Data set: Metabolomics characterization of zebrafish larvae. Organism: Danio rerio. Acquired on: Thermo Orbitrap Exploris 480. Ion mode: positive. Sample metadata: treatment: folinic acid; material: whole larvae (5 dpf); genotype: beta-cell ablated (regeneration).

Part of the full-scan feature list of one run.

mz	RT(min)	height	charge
258.153	7.44	1.6e5	-
720.316	7.44	1.5e5	-
280.964	7.44	1.4e5	-
286.099	7.44	1.4e5	-
153.085	7.44	1.3e5	-
394.074	7.44	1.3e5	-
364.099	7.44	1.2e5	-
109.028	7.44	1.2e5	-
364.066	7.44	1.1e5	-
377.130	7.44	1.1e5	-
75.075	7.44	9.8e4	-
174.112	7.44	9.8e4	-
362.171	7.44	9.8e4	-
516.095	7.44	9.2e4	-
291.055	7.44	9.1e4	-
430.862	7.44	8.4e4	-
292.114	7.44	8.4e4	-
247.104	7.44	8.0e4	-
220.119	7.44	7.6e4	-
76.797	7.44	7.2e4	-
306.129	7.44	6.9e4	-
320.157	7.45	5.7e5	-
249.047	7.45	4.4e5	-
414.885	7.45	3.5e5	-
131.069	7.45	3.3e5	-
512.051	7.45	2.8e5	-
357.934	7.45	2.7e5	-
495.024	7.45	2.4e5	-
143.081	7.45	2.4e5	-
241.118	7.45	2.3e5	-
279.065	7.45	2.1e5	-
186.016	7.45	2.1e5	-
112.023	7.45	1.4e5	-
247.118	7.45	1.2e5	-
224.128	7.45	1.2e5	-
319.153	7.45	1.2e5	-
373.912	7.45	7.8e4	-
317.166	7.45	7.4e4	-
347.024	7.45	7.2e4	-
404.025	7.45	6.8e4	-
